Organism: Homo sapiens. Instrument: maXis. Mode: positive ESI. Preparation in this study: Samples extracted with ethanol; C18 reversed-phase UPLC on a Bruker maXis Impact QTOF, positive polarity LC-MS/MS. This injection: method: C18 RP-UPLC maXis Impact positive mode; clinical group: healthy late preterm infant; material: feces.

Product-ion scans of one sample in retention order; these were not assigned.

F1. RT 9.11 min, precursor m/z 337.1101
1) 256.271 3
2) 298.314 24
3) 299.320 3
4) 335.188 7
5) 337.110 100

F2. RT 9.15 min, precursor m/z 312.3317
1) 88.078 5
2) 102.093 4
3) 105.035 16
4) 116.108 3
5) 130.125 2
6) 149.062 37
7) 312.331 100

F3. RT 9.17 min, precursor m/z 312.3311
1) 88.077 8
2) 105.035 33
3) 149.062 99
4) 150.067 5
5) 312.331 100

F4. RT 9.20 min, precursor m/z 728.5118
1) 117.092 4
2) 157.107 1
3) 157.125 1
4) 175.135 4
5) 186.129 1
6) 233.180 1
7) 255.158 1
8) 313.205 1
9) 331.216 1
10) 371.245 1
11) 389.258 4
12) 429.292 1
13) 447.300 4
14) 448.305 1
15) 505.345 4
16) 506.348 1
17) 563.388 2
18) 564.389 1
19) 621.427 3
20) 679.469 2
21) 724.983 3
22) 725.506 7
23) 725.847 6
24) 725.999 1
25) 726.182 4
26) 726.515 4
27) 726.846 1
28) 728.512 100

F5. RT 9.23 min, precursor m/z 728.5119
1) 115.077 1
2) 117.093 3
3) 157.106 1
4) 157.125 1
5) 175.136 2
6) 186.126 2
7) 233.178 2
8) 313.204 1
9) 331.215 2
10) 371.249 1
11) 389.258 3
12) 390.260 1
13) 447.298 4
14) 448.305 1
15) 505.346 3
16) 506.344 1
17) 563.385 3
18) 564.395 1
19) 621.427 2
20) 622.430 1
21) 679.475 2
22) 724.982 2
23) 725.411 1
24) 725.512 4
25) 725.846 5
26) 726.182 3
27) 726.519 2
28) 728.511 100

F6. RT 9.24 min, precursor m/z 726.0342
1) 99.083 19
2) 115.077 21
3) 117.093 100
4) 157.106 34
5) 157.125 39
6) 175.136 60
7) 186.128 39
8) 233.179 33
9) 255.164 23
10) 313.204 34
11) 331.215 22
12) 337.106 17
13) 371.244 15
14) 389.258 75
15) 390.258 16
16) 447.300 64
17) 448.306 16
18) 505.345 80
19) 506.347 17
20) 561.370 16
21) 563.390 54
22) 564.389 20
23) 621.431 70
24) 667.338 17
25) 679.475 41
26) 723.407 77
27) 724.413 40
28) 724.478 57

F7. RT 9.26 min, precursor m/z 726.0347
1) 99.082 21
2) 115.077 30
3) 117.093 74
4) 157.109 27
5) 157.123 28
6) 175.136 60
7) 186.127 41
8) 215.149 19
9) 233.180 46
10) 313.204 32
11) 331.217 21
12) 337.112 100
13) 338.113 14
14) 371.246 14
15) 389.258 77
16) 445.288 14
17) 447.300 76
18) 448.307 18
19) 505.345 59
20) 506.347 21
21) 563.388 53
22) 564.391 13
23) 621.430 53
24) 679.474 57
25) 680.470 21
26) 723.404 50
27) 724.414 27
28) 724.478 34

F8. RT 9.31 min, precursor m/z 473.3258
1) 249.072 21
2) 305.135 55
3) 306.140 9
4) 361.199 100
5) 362.205 23
6) 417.264 25
7) 418.265 7
8) 473.327 5

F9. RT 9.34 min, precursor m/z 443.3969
1) 95.087 6
2) 109.104 3
3) 121.068 5
4) 121.102 3
5) 123.119 3
6) 135.082 2
7) 135.120 4
8) 137.136 2
9) 147.120 3
10) 149.097 3
11) 157.103 3
12) 161.137 3
13) 163.151 4
14) 179.070 2
15) 243.181 6
16) 253.201 4
17) 259.037 5
18) 261.191 5
19) 271.207 4
20) 281.232 2
21) 289.260 4
22) 299.242 3
23) 303.273 6
24) 315.106 4
25) 333.113 2
26) 423.370 4
27) 441.378 6
28) 443.396 100

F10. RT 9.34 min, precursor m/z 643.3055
1) 227.131 4
2) 317.180 3
3) 326.212 3
4) 337.109 4
5) 385.233 3
6) 411.355 2
7) 623.463 2
8) 641.455 4
9) 641.506 3
10) 643.305 100

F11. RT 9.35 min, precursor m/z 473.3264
1) 161.133 4
2) 249.071 24
3) 305.135 63
4) 306.143 8
5) 337.107 8
6) 361.199 100
7) 362.204 23
8) 417.263 13
9) 418.269 11
10) 473.321 6

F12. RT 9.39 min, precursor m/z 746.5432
1) 99.082 25
2) 108.088 18
3) 115.078 22
4) 117.094 100
5) 157.106 36
6) 157.124 19
7) 175.136 81
8) 186.128 35
9) 233.179 64
10) 291.224 17
11) 313.206 17
12) 331.212 23
13) 371.246 23
14) 389.258 73
15) 390.261 13
16) 447.300 94
17) 448.303 20
18) 503.328 15
19) 505.345 73
20) 506.353 20
21) 563.388 56
22) 564.392 21
23) 584.500 24
24) 621.427 40
25) 622.437 19
26) 679.472 39
27) 737.519 38
28) 738.513 14

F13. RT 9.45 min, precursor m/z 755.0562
1) 99.082 20
2) 115.078 35
3) 117.094 96
4) 157.106 39
5) 157.124 29
6) 175.136 90
7) 184.076 17
8) 186.127 70
9) 215.151 25
10) 233.180 52
11) 244.171 25
12) 291.226 19
13) 313.204 29
14) 331.216 22
15) 371.245 19
16) 389.257 72
17) 447.302 100
18) 448.302 19
19) 505.344 85
20) 506.349 17
21) 563.386 64
22) 564.390 27
23) 621.430 67
24) 622.434 23
25) 679.474 68
26) 680.473 19
27) 737.520 48
28) 738.521 19

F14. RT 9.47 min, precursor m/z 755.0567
1) 81.033 17
2) 115.077 45
3) 117.094 77
4) 157.108 41
5) 175.135 63
6) 184.076 20
7) 186.126 62
8) 233.179 33
9) 244.170 18
10) 313.204 30
11) 331.217 38
12) 371.248 18
13) 389.258 67
14) 390.260 22
15) 445.285 22
16) 447.302 100
17) 448.305 20
18) 503.330 18
19) 505.346 72
20) 506.347 26
21) 563.385 74
22) 564.392 20
23) 619.417 17
24) 621.430 60
25) 622.428 26
26) 679.473 66
27) 680.476 25
28) 737.514 40

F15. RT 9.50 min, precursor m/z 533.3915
1) 262.261 1
2) 336.813 1
3) 337.116 1
4) 381.808 2
5) 489.804 1
6) 531.394 7
7) 533.391 100

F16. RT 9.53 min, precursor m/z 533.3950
1) 249.116 2
2) 251.131 2
3) 275.130 3
4) 277.141 2
5) 282.284 2
6) 318.796 3
7) 375.213 6
8) 381.808 6
9) 431.279 3
10) 487.344 2
11) 531.390 20
12) 533.392 100

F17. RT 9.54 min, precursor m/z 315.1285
1) 105.036 47
2) 149.063 100
3) 150.065 11

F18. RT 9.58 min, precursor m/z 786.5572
1) 99.084 1
2) 117.093 5
3) 157.107 3
4) 157.124 2
5) 175.136 4
6) 184.078 2
7) 186.128 3
8) 215.148 2
9) 233.179 2
10) 244.167 1
11) 313.204 1
12) 331.218 1
13) 389.258 4
14) 445.239 1
15) 447.300 6
16) 448.306 1
17) 503.325 1
18) 505.341 4
19) 506.348 1
20) 563.386 5
21) 564.390 1
22) 621.430 5
23) 622.429 1
24) 679.471 3
25) 680.467 1
26) 737.514 3
27) 783.616 1
28) 786.557 100

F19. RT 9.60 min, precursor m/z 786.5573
1) 81.033 1
2) 99.083 1
3) 115.078 1
4) 117.094 4
5) 157.107 2
6) 157.126 2
7) 175.137 4
8) 186.128 4
9) 215.150 1
10) 233.180 2
11) 244.171 1
12) 273.190 1
13) 313.206 1
14) 331.216 2
15) 389.257 4
16) 447.302 5
17) 448.308 1
18) 505.343 5
19) 506.349 1
20) 563.389 5
21) 564.390 1
22) 621.431 4
23) 622.430 1
24) 679.475 3
25) 680.481 1
26) 737.517 2
27) 738.520 1
28) 786.557 100

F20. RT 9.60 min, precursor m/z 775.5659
1) 99.082 18
2) 108.089 19
3) 115.077 34
4) 117.093 100
5) 157.107 29
6) 157.125 38
7) 175.136 92
8) 186.128 42
9) 233.179 48
10) 291.224 16
11) 313.205 23
12) 331.213 31
13) 389.259 89
14) 390.262 16
15) 429.294 14
16) 445.286 15
17) 447.303 97
18) 448.305 20
19) 505.344 70
20) 506.349 21
21) 563.388 74
22) 564.392 19
23) 621.430 62
24) 622.429 20
25) 679.471 49
26) 680.478 21
27) 737.519 41
28) 738.525 18

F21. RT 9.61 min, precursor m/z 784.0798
1) 99.084 35
2) 115.077 32
3) 117.093 93
4) 157.106 33
5) 157.125 38
6) 175.136 71
7) 186.127 60
8) 215.150 41
9) 233.179 52
10) 244.173 24
11) 313.206 21
12) 331.216 43
13) 337.109 18
14) 371.249 22
15) 389.257 78
16) 390.260 19
17) 447.300 98
18) 448.302 23
19) 505.343 100
20) 506.345 26
21) 563.386 93
22) 564.395 20
23) 621.432 69
24) 622.430 21
25) 679.473 63
26) 680.475 25
27) 737.518 44
28) 738.518 19

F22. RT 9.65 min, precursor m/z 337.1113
1) 86.063 5
2) 95.089 3
3) 335.191 9
4) 337.111 100

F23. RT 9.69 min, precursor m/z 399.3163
1) 105.037 4
2) 396.471 14
3) 397.469 8
4) 399.316 100

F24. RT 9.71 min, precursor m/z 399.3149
1) 105.037 4
2) 396.466 12
3) 397.471 6
4) 399.316 100

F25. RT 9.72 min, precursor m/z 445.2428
1) 179.070 14
2) 259.039 7
3) 315.100 10
4) 333.107 4
5) 389.178 22
6) 443.344 100
7) 445.239 32

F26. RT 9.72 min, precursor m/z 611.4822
1) 405.359 4
2) 423.372 100
3) 424.373 36
4) 425.380 7
5) 609.349 14
6) 609.484 5

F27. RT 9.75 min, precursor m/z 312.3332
1) 105.035 47
2) 149.063 100
3) 149.100 7
4) 150.064 8
5) 174.992 5
6) 312.332 98

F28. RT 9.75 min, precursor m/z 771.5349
1) 87.046 3
2) 99.083 3
3) 115.079 7
4) 117.095 6
5) 157.122 2
6) 165.094 2
7) 173.120 3
8) 175.135 5
9) 177.124 2
10) 186.129 3
11) 200.123 3
12) 203.132 4
13) 233.181 4
14) 331.218 3
15) 371.255 2
16) 387.240 4
17) 389.256 5
18) 445.291 3
19) 447.303 6
20) 505.340 5
21) 506.348 3
22) 533.333 2
23) 563.395 4
24) 621.429 7
25) 679.471 3
26) 737.518 4
27) 748.537 3
28) 771.534 100

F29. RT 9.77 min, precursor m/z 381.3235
1) 81.072 8
2) 83.087 5
3) 95.088 5
4) 107.051 5
5) 107.085 4
6) 109.106 5
7) 121.105 7
8) 135.120 5
9) 145.105 11
10) 147.120 7
11) 157.104 10
12) 159.119 11
13) 161.138 7
14) 173.099 100
15) 174.104 10
16) 175.116 5
17) 340.365 64
18) 341.365 12
19) 342.366 5
20) 381.322 66

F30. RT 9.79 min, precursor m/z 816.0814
1) 99.083 1
2) 115.079 1
3) 117.093 5
4) 157.107 2
5) 157.124 2
6) 175.136 4
7) 186.129 3
8) 215.151 1
9) 233.178 3
10) 313.203 1
11) 331.216 1
12) 371.251 1
13) 389.260 4
14) 447.301 5
15) 448.305 2
16) 505.347 5
17) 506.352 2
18) 563.389 6
19) 564.394 2
20) 621.432 4
21) 622.437 2
22) 679.475 5
23) 680.480 1
24) 737.515 4
25) 738.530 1
26) 795.566 2
27) 814.573 5
28) 816.083 100
